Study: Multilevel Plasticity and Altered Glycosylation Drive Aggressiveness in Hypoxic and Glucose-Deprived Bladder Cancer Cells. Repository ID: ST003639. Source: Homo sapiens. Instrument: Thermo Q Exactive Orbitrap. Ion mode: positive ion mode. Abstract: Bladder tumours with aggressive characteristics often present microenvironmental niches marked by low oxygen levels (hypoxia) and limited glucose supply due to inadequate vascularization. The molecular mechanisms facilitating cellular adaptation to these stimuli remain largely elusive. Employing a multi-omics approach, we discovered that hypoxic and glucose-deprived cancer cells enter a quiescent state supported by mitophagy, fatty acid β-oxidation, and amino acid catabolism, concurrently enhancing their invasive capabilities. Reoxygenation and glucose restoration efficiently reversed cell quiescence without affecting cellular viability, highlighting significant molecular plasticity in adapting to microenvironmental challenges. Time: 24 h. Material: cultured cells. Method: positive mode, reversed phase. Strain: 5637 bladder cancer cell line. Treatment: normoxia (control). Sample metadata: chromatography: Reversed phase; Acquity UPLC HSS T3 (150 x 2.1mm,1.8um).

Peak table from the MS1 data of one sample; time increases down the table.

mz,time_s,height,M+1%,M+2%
136.0421,887,7.1e4,-,-
240.1805,887,5.1e4,-,-
576.5252,888,3.1e5,-,-
678.5048,888,2.2e5,43,-
748.5249,888,1.3e5,51,-
794.6028,888,1.2e5,-,-
135.0134,888,6.0e4,-,-
137.1069,888,5.0e4,-,-
123.0808,888,4.9e4,-,-
766.5725,888,4.7e4,-,-
444.4561,888,4.7e4,-,-
619.5297,888,4.7e4,-,-
136.9819,888,4.5e4,-,-
134.0603,888,4.3e4,-,-
780.5509,889,1.1e5,-,-
583.5450,889,5.0e4,-,-
773.5861,889,4.7e4,-,-
507.4580,889,4.6e4,-,-
678.6934,891,2.2e5,-,-
86.0971,891,6.7e4,-,-
85.0848,891,6.5e4,-,-
174.1893,891,5.6e4,-,-
174.1355,891,5.4e4,-,-
166.0486,891,5.0e4,-,-
105.0703,891,4.5e4,-,-
129.1105,891,4.4e4,-,-
193.1587,891,4.2e4,-,-
910.2342,892,5.4e4,-,-
482.4049,892,4.5e4,-,-
133.1014,893,5.4e4,-,-
544.4626,893,4.6e4,-,-
612.5715,893,3.5e4,-,-
836.6126,895,7.0e4,-,-
130.0434,895,5.5e4,-,-
199.1694,895,5.4e4,-,-
577.4991,895,4.9e4,-,-
150.0311,895,4.6e4,-,-
137.0676,895,3.8e4,-,-
810.5969,896,2.1e5,-,-
781.5548,896,5.4e4,-,-
745.5917,896,4.7e4,-,-
622.5574,897,1.0e5,-,-
775.6018,897,4.8e4,-,-
763.5921,899,6.9e4,-,-
103.0951,899,5.0e4,-,-
174.1356,899,4.7e4,-,-
534.4577,900,6.5e4,-,-
170.1539,900,5.5e4,-,-
136.0062,901,1.6e5,-,-
646.5569,901,4.6e4,-,-
214.1261,901,4.2e4,-,-
196.0249,901,4.1e4,-,-
134.0603,901,3.5e4,-,-
136.0389,903,1.8e5,-,-
811.6010,903,1.0e5,-,-
154.1227,903,5.4e4,-,-
151.0368,903,5.2e4,-,-
121.9663,903,4.7e4,-,-
556.5144,903,4.1e4,-,-
136.0051,904,2.2e5,-,-
549.5609,904,6.3e4,-,-
151.1119,904,5.3e4,-,-
438.4094,904,5.1e4,-,-
153.1274,904,4.8e4,-,-
498.4594,904,4.4e4,-,-
214.0157,904,4.4e4,-,-
615.5142,904,4.2e4,-,-
130.1541,904,3.6e4,-,-
118.0865,905,1.1e5,-,-
171.1380,905,5.5e4,-,-
129.1104,905,3.8e4,-,-
718.5725,907,2.1e5,-,-
862.6218,907,9.4e4,45,-
127.1120,907,6.4e4,-,-
587.5616,907,5.5e4,-,-
130.1195,907,4.7e4,-,-
565.4990,907,4.5e4,-,-
174.0662,907,4.3e4,-,-
143.1064,907,4.1e4,-,-
766.5718,907,4.1e4,-,-
812.6114,908,6.6e4,-,-
139.0611,908,5.3e4,-,-
161.1323,908,4.2e4,-,-
566.5861,908,4.1e4,-,-
189.1101,908,4.0e4,-,-
745.5918,909,4.3e4,-,-
524.5184,909,4.0e4,-,-
814.6287,911,6.0e4,-,-
578.5860,911,5.1e4,-,-
486.5036,911,4.5e4,-,-
554.5421,911,4.1e4,-,-
591.4579,912,4.7e4,-,-
261.1306,912,4.5e4,-,-
624.5223,914,4.7e4,-,-
134.0603,914,4.1e4,-,-
136.0651,915,3.5e5,-,-
184.0732,915,8.8e4,-,-
549.4282,915,5.8e4,-,-
131.0688,915,5.1e4,-,-
125.0599,915,4.7e4,-,-
599.5617,915,4.3e4,-,-
512.4935,915,4.0e4,-,-
773.5870,915,3.8e4,-,-
566.5424,916,5.1e4,-,-
213.0232,916,4.5e4,-,-
150.0311,918,4.6e4,-,-
198.1852,918,4.0e4,-,-
86.0970,919,5.2e4,-,-
500.4253,919,4.3e4,-,-
137.0675,919,3.6e4,-,-
502.2860,920,5.6e4,-,-
150.0434,920,5.3e4,-,-
85.0848,920,5.3e4,-,-
138.0909,920,4.7e4,-,-
745.5916,920,4.6e4,-,-
143.1064,922,5.7e4,-,-
560.5477,922,5.5e4,-,-
116.0709,922,4.6e4,-,-
128.1435,922,4.0e4,-,-
704.5206,923,3.6e5,-,-
136.0390,923,2.5e5,-,-
589.5373,923,1.6e5,-,-
136.0026,923,1.4e5,-,-
759.5703,923,1.4e5,-,-
553.5378,923,1.4e5,-,-
719.5758,923,1.0e5,-,-
84.5090,923,9.0e4,-,-
634.5572,923,8.4e4,-,-
516.4561,923,7.1e4,-,-
573.5611,923,6.1e4,-,-
81.3944,923,5.1e4,-,-
78.5038,923,4.5e4,-,-
127.0616,923,4.4e4,-,-
135.0134,923,4.0e4,-,-
482.4051,923,3.8e4,-,-
735.5703,924,1.6e5,-,-
834.5975,924,1.2e5,64,-
637.5351,924,5.7e4,-,-
125.0001,924,4.9e4,-,-
105.0703,924,4.1e4,-,-
615.5145,924,3.9e4,-,-
624.2349,926,2.4e5,58,38
91.0548,926,4.6e4,-,-
172.1155,926,4.4e4,-,-
758.5668,927,2.6e5,-,-
705.5242,927,1.5e5,-,-
532.4877,927,6.4e4,-,-
731.5400,927,6.1e4,-,-
148.1120,927,5.0e4,-,-
137.1325,927,4.7e4,-,-
199.1304,930,3.2e5,-,-
171.0990,930,2.7e5,-,-
533.4540,930,2.6e5,-,-
413.2660,930,2.4e5,-,-
271.1878,930,2.0e5,-,-
519.4381,930,1.9e5,-,-
128.0820,931,3.8e5,-,-
165.1135,931,2.7e5,-,-
88.1127,931,2.5e5,-,-
142.0975,931,2.4e5,-,-
305.1569,931,2.4e5,-,-
125.0824,931,2.3e5,-,-
161.1073,931,2.1e5,-,-
160.0790,931,1.2e5,-,-
400.8767,932,2.6e5,-,-
453.8891,932,2.4e5,-,-
132.0808,932,2.3e5,-,-
273.9546,932,2.3e5,-,-
90.0920,932,1.9e5,-,-
259.9368,932,1.8e5,-,-
162.0087,932,1.6e5,-,-
344.2276,932,1.4e5,-,-
258.0648,932,1.4e5,-,-
452.8511,932,1.2e5,-,-
300.2015,932,1.1e5,-,-
189.0523,932,1.1e5,-,-
186.0437,932,1.0e5,-,-
173.9294,932,8.3e4,-,-
514.4826,934,3.4e5,-,-
110.0235,934,3.0e5,-,-
137.9985,934,3.0e5,-,-
158.9861,934,2.7e5,-,-
233.9147,934,2.7e5,-,-
400.8400,934,2.6e5,-,-
232.9280,934,2.5e5,-,-
96.9724,934,2.4e5,-,-
401.8737,934,2.3e5,-,-
229.8929,934,2.2e5,-,-
373.8789,934,2.1e5,-,-
468.8285,934,2.1e5,-,-
270.8821,934,2.1e5,-,-
428.8348,934,1.9e5,-,-
326.8840,934,1.8e5,-,-
269.9208,934,1.7e5,-,-
215.1254,934,1.6e5,-,-
496.8224,934,1.5e5,-,-
214.0148,934,1.5e5,-,-
105.4925,934,1.4e5,-,-
332.8526,934,1.4e5,-,-
168.9804,934,1.3e5,-,-
